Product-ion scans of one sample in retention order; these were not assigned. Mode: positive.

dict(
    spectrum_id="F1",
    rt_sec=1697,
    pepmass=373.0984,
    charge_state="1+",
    peaks=[
    (111.0437,10),
    (140.9917,9),
    (154.0851,5),
    (187.0961,24),
    (206.9849,6),
    (221.8723,4),
    (233.8445,4),
    (246.9614,6),
    (247.2379,5),
    (268.9962,8),
    (284.2650,9),
    (285.0102,27),
    (286.0110,18),
    (287.0066,100),
    (287.2407,5),
    (289.9862,4),
    (319.0209,5),
    (330.8307,9),
    (336.0802,6),
    (357.0672,75),
    (363.9599,7)
]
)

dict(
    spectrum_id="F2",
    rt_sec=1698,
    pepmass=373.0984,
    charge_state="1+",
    peaks=[
    (187.0958,5),
    (283.2296,5),
    (313.0044,5),
    (354.9503,5),
    (356.1976,5),
    (357.0297,100)
]
)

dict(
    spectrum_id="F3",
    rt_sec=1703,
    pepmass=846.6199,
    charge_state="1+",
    peaks=[
    (183.9939,8),
    (564.2939,8),
    (661.5939,100),
    (662.5261,5),
    (693.5336,6),
    (746.7329,6),
    (748.5900,4),
    (759.6479,6),
    (787.4760,13),
    (789.6628,4),
    (802.4823,6),
    (811.2390,4),
    (828.5266,27),
    (829.6323,12),
    (834.6692,6)
]
)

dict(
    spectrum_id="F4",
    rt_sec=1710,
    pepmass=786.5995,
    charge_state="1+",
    peaks=[
    (183.9701,100),
    (503.3291,11),
    (601.6073,4),
    (768.4419,13),
    (769.4130,8)
]
)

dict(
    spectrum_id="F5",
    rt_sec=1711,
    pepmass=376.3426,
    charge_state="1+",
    peaks=[
    (89.1249,7),
    (168.0385,7),
    (183.1618,13),
    (206.0460,11),
    (209.1169,25),
    (209.9791,9),
    (219.0896,13),
    (229.0247,13),
    (243.9443,51),
    (255.2579,8),
    (264.2098,19),
    (273.0338,17),
    (284.2414,13),
    (287.9684,89),
    (292.9500,18),
    (296.0078,8),
    (313.1413,16),
    (314.3670,10),
    (316.1419,28),
    (317.3381,9),
    (320.0372,17),
    (321.1706,14),
    (330.0887,29),
    (331.3876,23),
    (332.0354,29),
    (333.1306,9),
    (334.2937,9),
    (335.0816,24),
    (341.2017,28),
    (344.2514,7),
    (348.7385,15),
    (358.3031,100),
    (359.2358,17),
    (360.0659,32),
    (363.2546,15),
    (367.9348,19)
]
)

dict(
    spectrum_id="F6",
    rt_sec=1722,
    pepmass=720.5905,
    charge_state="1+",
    peaks=[
    (183.9806,100),
    (580.1706,4),
    (660.3197,11),
    (664.4122,5),
    (676.1984,12),
    (688.4042,4),
    (702.4181,22)
]
)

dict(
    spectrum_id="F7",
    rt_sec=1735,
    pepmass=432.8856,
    peaks=[
    (208.8871,8),
    (210.8602,9),
    (318.8823,13),
    (320.8849,100),
    (322.8812,70),
    (415.2692,7)
]
)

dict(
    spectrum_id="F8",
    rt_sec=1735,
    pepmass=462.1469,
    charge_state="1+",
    peaks=[
    (106.8878,26),
    (149.0443,35),
    (157.0020,22),
    (162.0083,64),
    (178.0285,35),
    (223.9759,37),
    (229.9237,30),
    (333.7360,32),
    (341.0161,55),
    (359.0289,100),
    (399.4586,23),
    (444.3694,23)
]
)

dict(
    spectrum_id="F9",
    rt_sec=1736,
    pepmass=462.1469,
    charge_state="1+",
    peaks=[
    (402.1218,8),
    (403.2253,5),
    (418.2001,8),
    (420.3195,5),
    (443.4492,9),
    (444.5002,31),
    (445.1884,100)
]
)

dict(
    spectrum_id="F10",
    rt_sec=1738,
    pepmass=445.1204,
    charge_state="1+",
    peaks=[
    (149.0648,18),
    (307.2173,24),
    (311.2739,34),
    (325.3799,22),
    (326.2983,14),
    (341.1165,4),
    (371.2700,6),
    (386.7860,10),
    (426.8226,5),
    (427.5162,25),
    (429.0882,100)
]
)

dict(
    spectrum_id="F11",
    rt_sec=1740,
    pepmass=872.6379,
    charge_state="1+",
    peaks=[
    (184.1276,15),
    (192.9846,5),
    (322.9206,6),
    (589.2100,6),
    (590.4072,9),
    (591.8082,5),
    (631.4381,5),
    (682.4524,6),
    (687.6974,100),
    (689.4354,4),
    (691.2551,6),
    (714.1626,5),
    (743.0355,8),
    (745.3093,4),
    (774.7689,11),
    (785.5703,34),
    (786.5116,14),
    (787.5216,5),
    (812.7345,8),
    (813.6704,6),
    (829.2715,9),
    (849.0839,4),
    (852.9288,5),
    (854.6250,29),
    (855.5582,20),
    (863.3448,8),
    (868.4595,5)
]
)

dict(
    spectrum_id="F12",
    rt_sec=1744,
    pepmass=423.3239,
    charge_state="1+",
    peaks=[
    (269.0955,6),
    (292.1975,6),
    (307.1473,5),
    (321.3370,4),
    (335.0764,5),
    (337.7935,6),
    (349.3585,5),
    (361.0464,6),
    (363.3752,23),
    (364.1389,4),
    (365.0925,5),
    (367.2239,13),
    (378.3047,4),
    (379.2975,6),
    (380.1807,10),
    (382.2281,45),
    (387.3655,15),
    (393.2726,11),
    (395.4192,6),
    (405.3077,100),
    (406.1447,43),
    (407.1359,4)
]
)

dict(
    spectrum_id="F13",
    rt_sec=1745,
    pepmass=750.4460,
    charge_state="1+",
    peaks=[
    (152.0065,4),
    (184.0730,7),
    (185.0770,1),
    (185.0934,2),
    (219.1741,7),
    (241.1558,2),
    (314.1109,22),
    (370.1736,9),
    (532.2773,20),
    (588.3403,2),
    (750.4454,100)
]
)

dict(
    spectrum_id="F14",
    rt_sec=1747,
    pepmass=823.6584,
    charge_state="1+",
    peaks=[
    (184.9954,8),
    (423.3905,81),
    (425.3601,5),
    (539.2505,12),
    (566.5476,12),
    (581.4136,9),
    (605.4020,8),
    (639.7288,9),
    (640.6622,16),
    (641.8111,12),
    (648.3868,6),
    (669.3365,5),
    (678.1261,9),
    (698.8097,5),
    (700.4918,5),
    (705.6655,11),
    (725.5729,30),
    (736.1714,12),
    (738.5308,8),
    (743.7289,6),
    (745.2369,6),
    (748.4436,7),
    (759.7352,5),
    (763.5272,24),
    (764.5848,72),
    (766.7229,15),
    (767.3711,6),
    (769.2277,6),
    (780.7488,7),
    (781.6428,8),
    (787.4847,18),
    (792.6017,13),
    (805.5145,25),
    (806.3384,28),
    (815.2676,8),
    (823.6707,100)
]
)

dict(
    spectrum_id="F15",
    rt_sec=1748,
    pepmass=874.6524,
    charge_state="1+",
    peaks=[
    (184.0256,6),
    (210.0720,6),
    (332.1885,8),
    (352.2657,6),
    (477.1349,4),
    (496.3698,5),
    (517.4530,8),
    (547.2551,4),
    (562.4749,5),
    (568.2938,5),
    (571.3367,4),
    (581.8254,4),
    (590.1868,28),
    (617.3666,5),
    (657.7867,10),
    (689.7252,100),
    (756.6898,6),
    (768.5952,4),
    (769.7723,5),
    (787.5597,61),
    (788.5637,13),
    (813.0521,5),
    (814.6318,11),
    (815.7755,27),
    (817.8396,12),
    (819.2922,7),
    (832.2708,7),
    (833.2921,8),
    (834.3347,6),
    (837.1400,5),
    (838.7463,8),
    (845.5508,6),
    (854.2963,5),
    (856.1204,12),
    (856.8027,53),
    (858.4445,6)
]
)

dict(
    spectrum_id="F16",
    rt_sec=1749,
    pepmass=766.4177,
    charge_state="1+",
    peaks=[
    (133.0858,9),
    (146.9813,11),
    (184.0729,100),
    (279.2659,4),
    (291.2314,7),
    (327.1747,13),
    (328.1795,9),
    (668.4722,96),
    (707.4969,12),
    (766.4191,62)
]
)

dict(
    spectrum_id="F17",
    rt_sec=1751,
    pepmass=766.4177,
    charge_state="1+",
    peaks=[
    (184.0921,5),
    (481.5044,5),
    (548.3506,11),
    (625.6000,12),
    (668.5896,100),
    (706.6050,5),
    (707.5966,36),
    (748.6407,11),
    (749.5653,26)
]
)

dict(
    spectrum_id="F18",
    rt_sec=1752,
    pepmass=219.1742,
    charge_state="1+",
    peaks=[
    (105.0143,10),
    (109.1477,26),
    (135.0896,21),
    (141.1606,11),
    (145.0533,73),
    (147.1945,28),
    (149.1928,10),
    (158.8678,35),
    (161.1365,12),
    (166.0908,12),
    (178.0330,20),
    (178.9941,13),
    (183.0402,18),
    (201.1623,100),
    (203.2566,7)
]
)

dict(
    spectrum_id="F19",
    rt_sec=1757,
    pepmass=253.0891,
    peaks=[
    (127.1174,5),
    (151.0101,5),
    (165.1656,6),
    (169.0165,8),
    (174.9344,21),
    (177.0464,18),
    (179.2021,6),
    (189.1035,6),
    (193.0951,68),
    (195.0917,49),
    (196.1304,5),
    (197.0747,13),
    (209.0263,5),
    (211.0038,91),
    (217.2364,25),
    (225.2658,5),
    (235.2245,100),
    (236.1552,11)
]
)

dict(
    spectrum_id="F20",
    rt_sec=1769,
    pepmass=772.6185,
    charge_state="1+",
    peaks=[
    (183.9908,31),
    (754.4481,8),
    (755.6283,100)
]
)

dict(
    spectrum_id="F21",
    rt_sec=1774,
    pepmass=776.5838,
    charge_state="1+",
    peaks=[
    (184.0316,95),
    (185.0252,23),
    (199.9127,9),
    (310.9649,7),
    (364.1719,12),
    (371.2173,9),
    (441.5271,10),
    (444.0764,8),
    (450.0485,8),
    (469.0401,9),
    (470.4010,18),
    (491.0917,15),
    (492.3072,29),
    (520.5655,17),
    (522.7042,11),
    (536.6293,9),
    (577.5527,8),
    (590.8049,8),
    (591.6479,100),
    (617.5841,11),
    (649.4125,9),
    (652.6172,10),
    (660.5997,12),
    (681.0625,7),
    (694.4144,19),
    (706.8000,10),
    (716.2408,24),
    (733.6434,29),
    (740.7272,32),
    (743.9183,9),
    (746.5425,9),
    (756.2211,8),
    (758.5520,47),
    (759.7699,7),
    (762.5494,8),
    (770.0785,14)
]
)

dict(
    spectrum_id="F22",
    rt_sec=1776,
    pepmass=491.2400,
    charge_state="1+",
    peaks=[
    (208.9834,5),
    (223.9779,12),
    (224.9785,100),
    (487.2086,12),
    (489.2236,40),
    (491.2390,62)
]
)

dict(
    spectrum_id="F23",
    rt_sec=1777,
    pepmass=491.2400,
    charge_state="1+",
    peaks=[
    (473.3544,12),
    (486.2258,9),
    (487.1361,7),
    (488.1857,26),
    (489.2116,100)
]
)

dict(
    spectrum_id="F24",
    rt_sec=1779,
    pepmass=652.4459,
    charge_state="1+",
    peaks=[
    (185.0209,17),
    (198.9606,8),
    (212.9068,7),
    (227.0718,18),
    (241.0471,20),
    (255.0350,22),
    (269.0499,18),
    (282.9893,18),
    (297.1149,7),
    (325.0989,7),
    (326.2772,5),
    (339.1921,10),
    (367.3222,14),
    (368.1942,13),
    (369.1667,100),
    (412.9477,7),
    (425.4724,5),
    (427.4083,5),
    (439.9783,5),
    (500.0887,6),
    (563.3562,7),
    (588.2794,5),
    (589.2027,4),
    (609.3898,7),
    (634.4352,22),
    (635.4274,6),
    (638.9459,6)
]
)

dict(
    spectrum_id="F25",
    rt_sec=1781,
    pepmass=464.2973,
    peaks=[
    (122.9801,7),
    (138.9991,38),
    (140.9909,9),
    (164.0069,77),
    (165.0020,16),
    (178.0275,6),
    (180.0256,100),
    (181.0334,46)
]
)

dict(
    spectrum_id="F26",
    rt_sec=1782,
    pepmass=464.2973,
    peaks=[
    (138.8985,18),
    (163.9133,35),
    (177.9582,5),
    (178.9971,5),
    (179.9580,100),
    (180.9448,10),
    (422.2456,10),
    (446.4585,9)
]
)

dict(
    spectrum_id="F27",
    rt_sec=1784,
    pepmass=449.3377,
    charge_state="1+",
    peaks=[
    (164.9915,9),
    (169.0188,6),
    (224.9333,14),
    (240.0226,8),
    (249.3108,7),
    (255.1677,6),
    (267.2484,7),
    (275.1109,12),
    (301.2557,6),
    (303.3417,6),
    (312.9915,6),
    (317.0184,9),
    (336.3417,9),
    (337.3102,12),
    (349.4195,6),
    (351.2422,9),
    (355.1762,8),
    (357.0956,13),
    (363.1353,13),
    (369.1118,7),
    (380.8104,8),
    (388.3641,17),
    (389.1384,36),
    (391.3406,11),
    (403.3421,12),
    (404.2833,12),
    (405.2547,21),
    (406.4691,8),
    (408.0698,66),
    (412.8660,8),
    (414.1730,7),
    (417.1688,6),
    (431.2625,100),
    (432.1174,47),
    (433.1945,36),
    (441.0339,17)
]
)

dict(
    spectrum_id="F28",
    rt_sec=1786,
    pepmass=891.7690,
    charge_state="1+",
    peaks=[
    (405.0585,11),
    (476.8051,14),
    (489.2559,25),
    (491.3112,9),
    (492.5125,10),
    (507.3348,13),
    (519.0369,14),
    (521.0417,9),
    (566.1368,12),
    (588.0538,12),
    (607.5858,62),
    (608.8123,22),
    (648.5781,9),
    (662.5773,11),
    (673.4322,17),
    (698.1257,12),
    (708.6992,10),
    (721.5499,12),
    (763.5336,9),
    (793.6342,17),
    (804.6709,100),
    (805.5417,11),
    (831.9147,13),
    (832.5750,53),
    (833.2220,15),
    (834.1355,23),
    (838.2223,9),
    (842.5585,13),
    (847.6178,15),
    (848.6255,20),
    (856.1135,22),
    (859.6332,9),
    (865.9045,19),
    (873.6733,44),
    (874.5226,12),
    (875.7690,10)
]
)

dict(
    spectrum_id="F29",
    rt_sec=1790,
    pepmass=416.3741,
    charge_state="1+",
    peaks=[
    (132.0448,22),
    (311.2723,79),
    (416.3697,100)
]
)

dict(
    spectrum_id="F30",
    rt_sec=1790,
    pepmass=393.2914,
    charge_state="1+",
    peaks=[
    (149.0230,95),
    (150.0265,100),
    (151.0281,43),
    (167.0337,5),
    (168.0372,7),
    (217.0176,7),
    (393.2942,16)
]
)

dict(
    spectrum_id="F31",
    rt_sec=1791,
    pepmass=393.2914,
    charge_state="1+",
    peaks=[
    (113.1068,19),
    (148.9970,45),
    (149.9892,46),
    (151.0007,37),
    (166.9705,8),
    (168.0520,14),
    (169.0171,11),
    (261.0175,6),
    (262.1547,13),
    (263.1201,18),
    (279.2141,9),
    (280.1588,56),
    (281.2323,100),
    (327.2389,4),
    (335.3536,4),
    (351.3028,9),
    (352.2024,11),
    (365.3012,5),
    (375.2873,32),
    (393.2958,69)
]
)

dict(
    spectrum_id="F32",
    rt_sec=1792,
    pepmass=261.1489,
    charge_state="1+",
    peaks=[
    (92.0552,6),
    (109.1484,6),
    (143.0655,6),
    (153.1851,6),
    (215.0856,40),
    (216.1616,6),
    (243.0804,100)
]
)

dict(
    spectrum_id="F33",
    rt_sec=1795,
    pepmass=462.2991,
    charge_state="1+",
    peaks=[
    (120.9820,9),
    (137.0009,39),
    (138.9927,13),
    (162.0087,92),
    (163.0039,25),
    (178.0273,100),
    (179.0350,55)
]
)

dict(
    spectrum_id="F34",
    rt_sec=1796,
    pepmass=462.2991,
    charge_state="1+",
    peaks=[
    (136.9543,19),
    (161.9380,41),
    (177.9608,100),
    (178.9568,11),
    (445.1421,8)
]
)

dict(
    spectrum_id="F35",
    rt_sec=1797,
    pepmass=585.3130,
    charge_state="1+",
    peaks=[
    (195.0420,19),
    (300.9516,26),
    (311.2996,6),
    (371.2308,10),
    (383.3262,6),
    (397.2581,7),
    (413.2396,5),
    (442.9052,10),
    (445.3138,5),
    (461.4181,12),
    (466.4519,5),
    (471.5139,5),
    (472.4436,7),
    (483.4922,5),
    (508.3503,5),
    (511.3828,13),
    (523.3917,7),
    (524.6680,10),
    (525.4105,18),
    (526.2302,5),
    (527.3279,7),
    (533.2297,5),
    (536.7584,5),
    (540.5872,8),
    (541.3896,5),
    (542.2594,6),
    (543.1976,14),
    (549.1107,14),
    (555.1362,5),
    (557.5891,7),
    (564.1301,7),
    (566.6307,41),
    (567.4048,100),
    (568.5092,29),
    (571.1492,5),
    (576.3721,8)
]
)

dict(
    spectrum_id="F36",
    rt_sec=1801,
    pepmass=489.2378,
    peaks=[
    (263.2431,6),
    (369.1507,6),
    (458.2799,8),
    (470.3626,7),
    (471.3439,8),
    (472.2786,5),
    (485.1255,8),
    (486.2821,16),
    (487.2614,100)
]
)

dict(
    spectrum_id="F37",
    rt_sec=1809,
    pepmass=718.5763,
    peaks=[
    (184.0587,100),
    (241.1673,18),
    (245.0786,16),
    (269.3278,16),
    (284.2197,44),
    (308.9688,17),
    (340.0031,19),
    (341.1755,24),
    (342.0268,21),
    (373.2998,18),
    (395.1011,31),
    (435.1926,29),
    (464.5523,16),
    (476.8741,50),
    (478.4064,18),
    (499.2176,42),
    (501.4988,17),
    (503.3707,19),
    (513.3475,19),
    (550.2288,23),
    (556.5363,24),
    (613.4442,22),
    (615.6230,21),
    (621.5830,24),
    (625.1379,16),
    (630.6760,40),
    (636.6132,34),
    (643.6182,35),
    (646.5463,37),
    (658.7584,34),
    (672.2234,23),
    (675.2664,17),
    (677.4209,21),
    (698.2620,20),
    (700.2872,100),
    (701.3073,65)
]
)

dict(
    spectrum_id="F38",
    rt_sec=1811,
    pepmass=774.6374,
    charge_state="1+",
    peaks=[
    (183.9895,100),
    (731.5782,5),
    (756.6577,23)
]
)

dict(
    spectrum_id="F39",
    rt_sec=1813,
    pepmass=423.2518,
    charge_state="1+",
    peaks=[
    (297.0905,4),
    (311.1477,4),
    (382.1787,100),
    (405.1764,40),
    (406.1710,25)
]
)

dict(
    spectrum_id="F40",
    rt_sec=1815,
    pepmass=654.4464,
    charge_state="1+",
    peaks=[
    (187.1817,13),
    (200.0124,9),
    (227.0644,15),
    (227.9591,9),
    (228.9889,20),
    (242.9996,6),
    (300.0998,8),
    (340.1277,7),
    (369.3579,19),
    (370.2347,26),
    (371.2144,100),
    (380.1601,6),
    (386.7169,12),
    (409.1877,9),
    (444.3319,6),
    (471.4392,6),
    (483.5528,17),
    (513.6221,10),
    (528.1894,5),
    (535.1793,5),
    (556.1921,4),
    (566.2136,6),
    (568.9827,13),
    (578.4539,6),
    (579.1507,12),
    (585.1145,11),
    (596.4315,31),
    (597.4794,5),
    (609.6357,6),
    (618.3705,16),
    (619.3314,6),
    (624.0217,6),
    (628.1928,6),
    (632.7615,8),
    (636.2499,41),
    (644.7190,17)
]
)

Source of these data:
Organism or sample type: Homo sapiens
Acquired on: LTQ Orbitrap Velos
Study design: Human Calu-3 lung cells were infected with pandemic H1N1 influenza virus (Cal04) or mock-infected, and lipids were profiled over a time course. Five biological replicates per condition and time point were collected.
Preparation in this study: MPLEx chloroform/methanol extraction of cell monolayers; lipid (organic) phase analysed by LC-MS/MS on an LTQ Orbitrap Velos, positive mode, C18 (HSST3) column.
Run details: treatment: mock infection; extract: MPLEx chloroform/methanol, organic phase (lipids); method: lipidomics LC-MS/MS, positive mode, C18 column, LTQ Orbitrap Velos; time: 0 h; strain: Calu-3; material: cultured lung cells, lipid extract
Dataset: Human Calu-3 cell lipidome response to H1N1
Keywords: omics, lipidomics, H7N9
